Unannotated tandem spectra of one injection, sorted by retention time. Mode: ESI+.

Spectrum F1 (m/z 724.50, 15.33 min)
721.373:45%
721.172:35%
717.354:50%
715.352:48%
707.312:31%
705.403:100%
704.508:40%
703.401:31%
702.364:47%
701.387:56%
701.267:36%
409.163:40%
335.226:30%
298.274:41%

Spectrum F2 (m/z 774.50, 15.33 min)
774.511:38%
772.546:43%
769.495:64%
767.409:36%
764.487:47%
760.207:66%
759.438:40%
759.221:60%
758.224:100%
755.387:35%
753.461:38%
750.463:39%
429.096:34%
409.161:82%

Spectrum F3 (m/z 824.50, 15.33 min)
822.419:53%
821.497:29%
819.492:32%
816.568:99%
814.537:57%
813.509:34%
811.422:76%
809.364:35%
808.447:29%
806.416:39%
801.417:41%
721.390:30%
425.135:100%
120.077:33%

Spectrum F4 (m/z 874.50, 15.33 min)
867.303:71%
862.589:52%
860.612:76%
860.529:64%
859.391:73%
859.291:52%
858.584:54%
858.001:50%
854.414:56%
853.481:54%
853.296:52%
852.443:64%
674.392:73%
120.080:100%

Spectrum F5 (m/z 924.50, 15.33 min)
921.492:74%
920.123:52%
910.692:57%
909.413:50%
908.752:61%
907.906:65%
906.532:48%
904.596:100%
900.534:73%
854.399:50%
816.384:49%
710.327:56%
416.218:66%
120.081:74%

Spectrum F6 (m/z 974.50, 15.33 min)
971.594:68%
971.389:56%
970.560:61%
968.649:54%
966.518:75%
965.538:64%
964.112:75%
961.427:68%
960.623:52%
953.037:77%
702.342:60%
416.211:100%
288.153:71%
120.079:88%

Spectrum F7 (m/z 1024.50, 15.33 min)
1022.636:38%
1021.646:35%
1020.470:39%
1016.440:44%
1015.381:33%
1008.961:42%
1008.075:33%
1005.581:36%
1005.185:33%
702.337:51%
416.214:100%
288.155:55%
248.122:32%
120.078:46%

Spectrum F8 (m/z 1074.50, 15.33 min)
1072.372:41%
1070.503:33%
1067.161:34%
1064.847:33%
1063.237:31%
1058.907:49%
1056.620:42%
1054.605:47%
1053.591:49%
1051.573:38%
1044.603:31%
702.350:40%
416.213:100%
288.153:55%

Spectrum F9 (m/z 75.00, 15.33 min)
73.062:12%
72.043:9%
70.063:10%
69.041:18%
67.053:5%
65.036:5%
61.033:16%
60.078:12%
60.048:8%
59.049:100%
58.064:7%
56.049:6%
55.053:6%
53.001:15%

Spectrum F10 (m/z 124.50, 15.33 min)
121.028:15%
119.088:10%
118.085:100%
108.079:15%
93.056:18%
91.052:12%
81.069:10%
77.037:12%
73.063:22%
65.038:21%
59.072:16%
59.048:34%
58.064:49%
55.054:11%

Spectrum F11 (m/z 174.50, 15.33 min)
172.109:24%
163.038:41%
162.116:22%
159.155:24%
158.153:100%
150.024:31%
149.022:77%
135.042:30%
133.064:23%
117.066:25%
112.894:19%
93.064:21%
91.053:23%
73.064:28%

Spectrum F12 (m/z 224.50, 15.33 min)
220.179:29%
217.113:20%
214.252:78%
207.164:19%
205.159:100%
185.118:24%
177.054:18%
165.053:33%
159.065:23%
149.023:82%
145.098:21%
95.083:22%
93.069:24%
91.053:18%

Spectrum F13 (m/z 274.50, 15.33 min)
262.248:6%
257.302:4%
256.301:18%
250.254:5%
205.086:5%
201.047:5%
150.026:12%
149.021:100%
147.114:4%
121.027:6%
95.083:3%
81.069:4%
57.069:6%
55.054:3%

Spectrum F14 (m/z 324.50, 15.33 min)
320.261:22%
314.343:69%
313.336:23%
312.327:62%
300.322:19%
297.240:20%
283.180:19%
280.236:21%
279.235:100%
277.214:37%
199.158:19%
174.992:26%
112.893:19%
98.982:51%

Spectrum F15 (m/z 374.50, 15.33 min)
371.232:17%
367.181:16%
365.166:15%
359.136:15%
355.069:36%
354.232:46%
353.207:100%
352.204:30%
351.192:92%
345.232:18%
268.264:27%
149.023:57%
119.049:19%
105.070:43%

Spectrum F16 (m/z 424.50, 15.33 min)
421.238:18%
415.141:17%
413.221:15%
411.284:18%
411.182:19%
410.165:32%
409.164:100%
401.141:16%
387.181:16%
267.124:22%
185.115:13%
184.072:18%
119.048:15%
105.069:13%

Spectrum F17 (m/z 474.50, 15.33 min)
469.301:30%
468.310:72%
467.104:27%
464.283:37%
463.241:30%
459.194:38%
446.119:51%
445.119:99%
444.153:27%
429.089:54%
341.019:49%
299.140:100%
287.138:66%
184.072:93%

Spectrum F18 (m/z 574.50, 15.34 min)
570.196:31%
569.297:25%
569.195:78%
568.168:27%
567.375:34%
566.379:100%
566.229:41%
564.340:44%
563.345:51%
563.235:27%
561.308:49%
559.310:27%
558.282:29%
464.285:26%

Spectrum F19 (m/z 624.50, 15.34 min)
621.216:24%
614.220:19%
613.333:22%
613.192:18%
612.187:39%
611.190:72%
610.185:100%
604.333:21%
356.074:21%
355.068:71%
317.188:29%
298.274:36%
280.266:48%
221.086:29%

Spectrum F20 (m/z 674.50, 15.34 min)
671.359:33%
663.411:17%
661.397:21%
659.387:17%
657.340:23%
654.422:16%
653.395:16%
652.372:28%
651.373:46%
429.086:19%
299.279:26%
298.272:76%
281.269:24%
280.262:100%

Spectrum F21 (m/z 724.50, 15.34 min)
717.376:46%
716.366:46%
708.434:58%
703.446:47%
703.374:57%
702.349:34%
701.377:46%
701.271:34%
425.140:61%
410.165:52%
409.161:100%
337.232:36%
298.271:42%
280.264:37%

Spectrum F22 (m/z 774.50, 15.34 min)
772.542:57%
771.387:45%
770.513:45%
768.459:44%
765.412:49%
761.204:38%
760.203:55%
759.379:37%
759.228:100%
758.235:57%
752.436:46%
751.461:63%
409.156:53%
298.276:46%

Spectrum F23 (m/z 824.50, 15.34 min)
821.520:84%
820.227:68%
819.380:66%
816.572:87%
815.535:77%
814.447:79%
812.469:100%
812.341:82%
804.497:58%
803.363:63%
425.138:66%
416.225:62%
298.269:65%
120.079:72%

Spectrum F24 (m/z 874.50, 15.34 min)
872.356:55%
865.488:69%
864.446:71%
861.577:54%
860.585:61%
858.552:56%
855.460:100%
855.330:62%
853.501:60%
852.458:91%
851.511:69%
851.416:54%
416.214:87%
120.080:63%

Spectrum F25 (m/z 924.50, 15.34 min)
922.815:48%
918.289:42%
916.246:45%
915.503:64%
910.557:45%
908.778:42%
908.446:45%
908.247:56%
907.968:47%
907.620:45%
906.567:50%
416.213:100%
136.075:50%
120.079:61%

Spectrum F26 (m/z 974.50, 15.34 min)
970.590:53%
970.341:44%
965.531:47%
961.726:52%
961.495:49%
960.592:44%
959.560:54%
957.454:52%
954.492:74%
684.342:49%
416.209:100%
288.158:42%
136.073:42%
120.078:67%

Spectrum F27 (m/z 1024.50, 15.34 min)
1020.421:26%
1012.622:30%
1009.553:63%
1008.700:28%
1006.922:29%
1006.695:35%
1004.048:27%
897.464:28%
879.464:28%
702.334:37%
574.286:35%
416.208:100%
288.154:43%
120.078:33%

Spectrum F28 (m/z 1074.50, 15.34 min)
1072.389:34%
1065.871:45%
1065.436:32%
1060.654:44%
1057.589:37%
1056.310:40%
1055.307:40%
1052.676:40%
1051.592:50%
702.347:37%
645.335:31%
416.216:100%
398.203:36%
288.158:88%

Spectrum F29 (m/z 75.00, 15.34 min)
72.082:6%
72.045:8%
70.064:6%
69.045:17%
68.054:3%
65.043:3%
61.039:15%
60.081:12%
60.053:9%
59.050:100%
56.055:6%
55.052:9%
53.039:9%
53.004:10%

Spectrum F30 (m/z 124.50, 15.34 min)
121.032:25%
118.086:100%
109.086:14%
107.077:16%
100.076:12%
93.059:13%
92.051:16%
89.059:13%
73.065:39%
72.082:15%
65.039:41%
59.073:20%
59.049:36%
58.066:66%

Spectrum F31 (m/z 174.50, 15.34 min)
163.039:22%
162.112:29%
158.153:100%
158.096:23%
153.122:23%
149.116:27%
149.023:43%
135.102:28%
135.045:42%
131.085:18%
93.061:22%
91.055:19%
73.065:40%
59.050:21%

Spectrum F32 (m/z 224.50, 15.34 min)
220.182:26%
214.253:83%
206.162:20%
205.157:89%
187.147:21%
179.100:19%
167.076:21%
165.055:18%
159.064:23%
149.022:100%
133.098:20%
129.066:22%
93.069:21%
77.037:22%

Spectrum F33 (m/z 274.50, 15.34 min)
270.289:5%
262.256:5%
257.306:5%
256.304:23%
252.158:3%
250.253:5%
205.087:6%
201.047:4%
150.028:12%
149.025:100%
121.030:5%
119.047:4%
81.070:3%
57.070:4%

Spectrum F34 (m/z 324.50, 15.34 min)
320.258:17%
314.345:56%
313.334:17%
312.329:57%
307.247:32%
297.245:18%
293.214:17%
280.238:17%
279.236:100%
279.131:18%
277.220:31%
174.993:25%
112.896:17%
98.986:54%

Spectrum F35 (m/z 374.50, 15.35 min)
371.327:14%
367.189:17%
365.161:15%
355.220:19%
355.068:16%
354.223:42%
353.208:100%
352.198:19%
351.191:84%
345.228:15%
268.265:33%
149.024:42%
119.050:18%
105.069:31%

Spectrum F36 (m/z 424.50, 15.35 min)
415.317:14%
411.286:23%
411.177:17%
410.164:32%
409.275:12%
409.164:100%
407.214:19%
401.143:22%
393.273:17%
387.181:20%
267.122:25%
185.117:19%
119.048:12%
105.069:13%

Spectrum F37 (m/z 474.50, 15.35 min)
469.318:26%
468.312:63%
464.267:32%
446.124:23%
445.118:59%
430.096:21%
429.087:53%
341.017:60%
299.141:100%
288.145:23%
287.205:21%
287.138:70%
194.082:24%
184.073:77%

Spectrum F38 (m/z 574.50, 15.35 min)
571.308:46%
570.217:26%
569.197:87%
567.386:41%
566.387:100%
565.350:28%
564.365:41%
563.342:51%
561.318:33%
557.282:26%
556.129:27%
553.273:35%
551.294:32%
551.181:30%

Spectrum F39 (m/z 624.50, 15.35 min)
621.213:27%
617.349:21%
615.332:27%
612.189:32%
611.187:69%
610.187:100%
607.353:35%
604.352:23%
603.317:23%
357.072:22%
356.070:24%
355.073:79%
298.276:31%
280.265:32%

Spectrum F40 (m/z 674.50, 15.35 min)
671.386:18%
669.246:15%
657.330:13%
657.262:16%
653.297:14%
652.385:28%
651.374:28%
429.098:26%
355.071:18%
341.018:18%
299.278:18%
298.275:89%
281.268:26%
280.265:100%

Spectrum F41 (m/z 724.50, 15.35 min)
721.432:50%
719.368:61%
708.400:51%
707.395:44%
706.425:44%
705.421:52%
705.318:54%
703.410:71%
701.382:43%
425.137:84%
409.160:100%
337.235:46%
298.274:64%
280.261:42%

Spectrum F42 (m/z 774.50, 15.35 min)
772.554:45%
771.404:54%
769.413:37%
767.421:39%
766.474:34%
764.383:38%
762.381:34%
761.231:56%
760.442:39%
760.221:55%
758.221:100%
756.465:49%
754.985:49%
409.166:63%

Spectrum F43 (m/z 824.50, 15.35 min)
817.570:31%
816.567:77%
814.535:47%
813.413:45%
811.753:38%
811.440:31%
810.495:28%
810.262:31%
807.481:29%
805.428:34%
805.060:28%
788.446:28%
425.138:100%
355.070:31%

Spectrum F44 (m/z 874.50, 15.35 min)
872.483:85%
870.479:72%
868.492:70%
867.917:68%
866.503:67%
865.486:62%
861.419:66%
861.305:70%
860.603:100%
857.514:70%
852.988:63%
851.476:62%
417.202:64%
120.081:88%

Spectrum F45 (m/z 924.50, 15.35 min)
922.535:100%
921.999:88%
921.499:56%
921.351:52%
920.477:50%
919.532:50%
917.717:50%
916.476:56%
914.320:52%
908.569:64%
898.450:51%
416.212:83%
288.153:51%
120.078:76%

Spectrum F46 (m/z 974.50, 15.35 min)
970.591:44%
969.586:67%
969.470:45%
968.792:48%
968.558:39%
966.500:99%
965.707:46%
965.560:41%
964.140:46%
963.535:57%
939.455:51%
416.213:100%
288.159:44%
120.080:45%

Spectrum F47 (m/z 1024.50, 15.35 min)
1019.523:46%
1015.142:39%
1013.197:36%
1010.572:58%
1009.582:56%
1008.815:43%
1008.501:39%
1007.589:75%
1007.469:47%
1006.764:56%
702.331:80%
416.210:100%
288.155:54%
120.079:37%

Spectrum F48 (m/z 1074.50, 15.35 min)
1071.720:46%
1071.397:56%
1070.281:41%
1068.686:48%
1063.572:64%
1061.705:51%
1059.574:51%
1059.023:46%
1058.627:46%
1056.797:59%
702.339:50%
416.211:100%
288.157:63%
136.075:43%

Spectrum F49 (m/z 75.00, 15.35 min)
73.067:11%
72.083:9%
70.066:14%
69.045:18%
67.052:5%
61.031:9%
60.081:9%
60.051:15%
59.050:100%
58.066:12%
58.028:7%
55.053:13%
53.038:9%
53.004:18%

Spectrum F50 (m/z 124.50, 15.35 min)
122.097:21%
121.027:22%
119.089:18%
118.085:100%
116.061:10%
108.084:9%
91.054:11%
77.038:9%
73.063:19%
72.080:12%
65.038:25%
59.071:15%
59.048:41%
58.065:49%

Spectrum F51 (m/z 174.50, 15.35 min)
164.143:25%
163.127:24%
163.040:36%
162.110:34%
158.153:100%
152.143:24%
151.100:43%
150.025:22%
149.020:81%
135.043:61%
102.089:23%
93.063:32%
73.063:46%
69.068:23%

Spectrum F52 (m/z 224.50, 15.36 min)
222.111:20%
220.182:35%
219.172:18%
217.105:22%
214.252:88%
207.157:20%
206.161:26%
205.158:88%
185.116:27%
175.148:21%
165.054:32%
159.061:26%
149.022:100%
145.099:22%

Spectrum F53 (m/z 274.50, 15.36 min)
262.254:8%
257.302:4%
256.298:25%
250.251:9%
205.083:5%
150.024:18%
149.022:100%
121.027:6%
119.045:4%
95.085:6%
81.069:6%
67.053:4%
57.068:6%
55.053:5%

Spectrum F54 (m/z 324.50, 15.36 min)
320.255:17%
317.115:15%
314.344:48%
312.329:52%
307.247:22%
295.232:21%
280.239:18%
279.234:100%
277.220:31%
259.202:15%
251.002:15%
174.994:26%
112.894:17%
98.984:54%

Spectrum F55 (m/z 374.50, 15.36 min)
371.217:15%
369.260:15%
367.192:34%
357.278:15%
355.207:22%
355.071:20%
354.218:36%
353.206:100%
352.205:22%
351.192:71%
268.264:53%
149.023:34%
119.047:20%
105.069:30%

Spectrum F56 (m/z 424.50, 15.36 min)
419.216:14%
413.203:15%
411.288:28%
411.154:21%
410.165:41%
409.279:24%
409.164:100%
407.213:16%
401.231:14%
393.277:15%
387.180:24%
267.120:32%
184.074:13%
119.048:19%

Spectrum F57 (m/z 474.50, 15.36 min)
469.296:54%
468.307:77%
464.268:42%
463.241:37%
446.118:35%
445.123:78%
444.154:42%
429.295:48%
429.086:49%
341.017:55%
299.137:100%
287.199:33%
287.136:73%
184.072:81%

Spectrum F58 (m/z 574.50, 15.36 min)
570.280:32%
570.210:30%
569.319:35%
569.192:78%
567.381:36%
567.173:37%
566.381:100%
566.224:47%
565.307:28%
563.341:51%
561.318:52%
559.297:29%
555.272:49%
280.259:40%

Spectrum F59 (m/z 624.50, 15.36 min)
621.211:29%
619.391:21%
615.321:28%
613.186:25%
612.183:52%
611.186:59%
610.185:100%
604.335:26%
603.314:24%
356.070:23%
355.070:64%
298.275:40%
280.263:42%
221.083:22%

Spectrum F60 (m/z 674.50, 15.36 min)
671.384:16%
669.266:13%
666.417:14%
660.323:13%
659.359:23%
654.367:14%
652.374:23%
651.379:24%
429.091:20%
355.075:13%
341.024:14%
299.280:26%
298.276:100%
280.266:95%

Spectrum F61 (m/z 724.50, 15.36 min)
715.326:37%
709.310:48%
707.405:42%
705.408:47%
704.418:36%
703.396:68%
702.359:37%
701.388:43%
701.323:37%
425.137:100%
409.163:83%
335.226:37%
298.274:43%
280.268:36%

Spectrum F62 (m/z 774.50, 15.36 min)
772.573:41%
772.361:43%
770.526:60%
769.489:83%
768.401:58%
767.476:71%
765.416:39%
761.384:59%
760.223:45%
759.222:39%
758.541:37%
758.239:100%
751.601:37%
409.164:76%

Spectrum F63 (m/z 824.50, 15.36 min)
821.415:23%
821.014:31%
818.839:21%
817.567:28%
814.531:29%
811.399:34%
802.540:20%
802.379:19%
801.394:26%
800.427:22%
750.404:34%
547.227:18%
529.219:20%
425.138:100%

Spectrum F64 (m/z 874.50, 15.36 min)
871.506:58%
867.555:65%
867.456:55%
861.593:82%
861.465:65%
860.608:100%
860.393:68%
856.584:62%
854.350:77%
853.358:97%
852.481:65%
843.036:59%
736.334:58%
416.216:62%

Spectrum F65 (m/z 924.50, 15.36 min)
921.415:65%
920.477:76%
917.494:78%
915.496:95%
914.600:69%
909.493:96%
907.471:80%
906.806:69%
906.554:94%
906.295:67%
801.866:86%
416.218:100%
136.072:69%
120.078:100%

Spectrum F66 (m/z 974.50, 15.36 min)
972.490:57%
970.656:46%
967.801:46%
967.562:47%
965.331:63%
964.025:49%
963.504:54%
960.881:61%
956.185:50%
952.533:47%
702.337:47%
684.326:47%
416.217:100%
120.079:60%

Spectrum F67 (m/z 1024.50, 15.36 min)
1020.566:48%
1020.470:49%
1018.804:43%
1016.919:36%
1016.610:75%
1015.560:64%
1014.596:41%
1013.624:40%
1008.780:46%
1006.648:37%
1005.118:37%
702.339:48%
416.216:100%
288.157:62%

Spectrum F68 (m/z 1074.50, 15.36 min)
1067.673:56%
1066.596:31%
1065.566:42%
1064.780:34%
1063.316:32%
1062.992:50%
1058.724:57%
1054.540:36%
1053.602:35%
1051.587:39%
703.355:34%
556.279:31%
416.215:100%
288.159:63%

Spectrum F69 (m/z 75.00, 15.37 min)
73.063:14%
72.082:14%
70.064:7%
69.042:21%
67.056:3%
61.039:4%
61.027:5%
60.081:13%
60.044:21%
59.047:100%
58.063:7%
56.048:11%
53.036:8%
53.002:16%

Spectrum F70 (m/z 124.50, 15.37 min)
121.032:21%
118.085:100%
114.091:14%
109.010:14%
108.077:13%
100.075:14%
91.052:25%
77.037:15%
73.064:38%
72.080:22%
65.038:48%
59.071:29%
59.048:34%
58.064:95%

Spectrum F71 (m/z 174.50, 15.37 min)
170.094:31%
163.038:28%
162.108:25%
158.153:100%
150.124:26%
149.024:76%
135.105:39%
135.045:55%
117.064:24%
107.051:24%
105.071:24%
102.091:24%
77.040:25%
59.048:25%

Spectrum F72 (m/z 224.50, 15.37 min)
220.183:29%
214.252:67%
209.158:23%
205.157:100%
177.126:23%
165.054:22%
159.064:22%
158.027:20%
149.022:92%
143.083:20%
93.069:26%
91.054:26%
81.069:26%
77.039:29%

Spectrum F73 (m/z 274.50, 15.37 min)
262.254:7%
257.303:6%
256.300:24%
250.252:7%
205.087:7%
201.050:4%
150.027:10%
149.023:100%
121.028:4%
119.049:5%
95.084:4%
81.070:4%
57.070:6%
55.055:3%

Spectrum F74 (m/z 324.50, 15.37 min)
317.118:25%
314.340:66%
313.333:29%
312.326:85%
307.249:20%
297.241:28%
295.228:41%
280.237:24%
279.233:100%
277.213:27%
251.002:25%
174.991:34%
112.896:25%
98.984:58%

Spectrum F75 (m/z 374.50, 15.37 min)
371.325:19%
367.189:20%
365.150:13%
358.293:21%
355.214:19%
354.221:35%
353.208:100%
352.193:22%
351.195:71%
269.265:16%
268.261:76%
149.022:35%
119.048:16%
105.068:17%

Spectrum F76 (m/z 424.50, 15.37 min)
421.230:17%
417.290:14%
413.286:17%
412.164:13%
411.286:36%
411.184:19%
410.163:21%
409.278:27%
409.163:100%
402.151:17%
393.275:16%
387.182:28%
267.122:53%
119.048:29%

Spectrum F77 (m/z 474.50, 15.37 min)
469.304:47%
468.315:97%
465.263:31%
463.234:31%
447.315:32%
445.123:78%
444.158:51%
429.299:82%
429.090:36%
342.022:33%
341.018:68%
299.140:100%
287.139:67%
184.075:85%

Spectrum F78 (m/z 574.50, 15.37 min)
570.200:25%
569.285:29%
569.192:67%
568.169:22%
567.378:41%
567.166:20%
566.377:100%
566.234:37%
563.316:73%
562.341:24%
561.311:28%
560.313:19%
559.287:35%
551.254:23%

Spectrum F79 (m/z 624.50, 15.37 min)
622.211:21%
621.210:26%
616.449:20%
615.421:22%
612.184:54%
611.182:76%
610.183:100%
607.353:24%
604.332:33%
603.321:24%
356.070:32%
355.071:68%
298.273:46%
280.263:38%

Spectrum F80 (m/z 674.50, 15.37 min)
665.378:16%
661.392:17%
659.430:22%
657.357:17%
657.247:17%
653.368:24%
653.234:24%
652.370:22%
651.370:57%
429.091:24%
299.279:22%
298.273:100%
281.269:19%
280.264:83%

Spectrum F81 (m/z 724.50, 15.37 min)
721.326:30%
719.357:38%
716.299:36%
715.376:46%
713.353:51%
708.391:36%
707.450:40%
704.398:40%
701.377:47%
700.309:35%
691.424:33%
425.137:58%
409.160:100%
298.278:56%

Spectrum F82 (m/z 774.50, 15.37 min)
772.551:94%
772.333:63%
770.541:72%
769.488:67%
768.499:50%
767.443:61%
761.219:84%
760.400:50%
760.217:54%
759.220:68%
758.217:100%
754.338:55%
751.289:50%
409.165:79%

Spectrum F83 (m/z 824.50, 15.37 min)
822.486:45%
820.391:42%
818.447:45%
817.438:48%
816.581:55%
814.526:84%
813.567:42%
812.442:37%
809.400:100%
807.423:50%
806.471:40%
803.416:45%
800.740:38%
425.136:77%

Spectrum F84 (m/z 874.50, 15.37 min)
872.000:51%
871.413:55%
869.165:53%
862.386:77%
860.586:100%
859.291:71%
858.445:55%
857.908:56%
856.494:68%
855.465:55%
854.401:95%
702.354:54%
416.207:56%
120.079:56%

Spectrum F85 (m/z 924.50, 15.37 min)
922.008:50%
921.518:85%
920.465:48%
917.332:54%
914.596:60%
912.352:46%
911.279:50%
910.575:100%
906.273:48%
905.641:50%
904.611:46%
903.413:53%
900.565:51%
706.410:52%

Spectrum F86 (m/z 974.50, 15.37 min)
970.666:65%
969.498:45%
968.561:66%
958.238:100%
957.572:88%
956.056:48%
954.590:45%
702.335:58%
696.365:38%
684.319:44%
417.213:45%
416.216:63%
288.155:57%
120.080:50%

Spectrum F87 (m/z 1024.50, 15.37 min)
1020.845:34%
1018.796:37%
1015.864:72%
1014.600:45%
1014.424:37%
1012.568:42%
1009.519:50%
1007.042:39%
1006.748:39%
556.272:36%
416.212:100%
288.154:52%
248.127:36%
120.079:45%

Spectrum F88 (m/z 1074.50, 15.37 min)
1069.064:57%
1066.045:61%
1064.945:59%
1063.086:84%
1061.021:63%
1057.569:53%
1056.588:77%
1053.718:55%
1052.611:59%
1051.582:57%
816.404:57%
702.340:68%
416.216:100%
288.153:86%

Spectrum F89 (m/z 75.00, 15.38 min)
72.081:11%
72.045:8%
70.064:15%
69.047:15%
65.038:10%
61.042:11%
61.029:10%
60.081:13%
60.043:7%
59.049:100%
58.065:7%
55.055:12%
53.039:10%
53.003:13%

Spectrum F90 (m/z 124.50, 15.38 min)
122.097:22%
121.031:24%
118.086:100%
114.089:15%
93.055:15%
91.053:18%
79.052:12%
77.037:18%
73.064:29%
72.079:21%
65.037:29%
59.073:23%
59.048:46%
58.064:65%

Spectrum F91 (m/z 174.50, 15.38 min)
170.098:34%
163.040:47%
162.116:34%
158.155:100%
150.030:25%
149.025:89%
135.045:57%
123.118:24%
107.050:27%
91.055:24%
77.039:24%
73.065:26%
65.039:23%
59.050:30%

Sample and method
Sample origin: Homo sapiens
Mass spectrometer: TripleTOF 5600+
This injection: clinical group: NASH with hepatocellular carcinoma; material: serum; method: SWATH positive mode
Project: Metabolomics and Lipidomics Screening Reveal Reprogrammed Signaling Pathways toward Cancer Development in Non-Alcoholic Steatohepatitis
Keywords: NASH, HCC, Cancer, Metabolomics
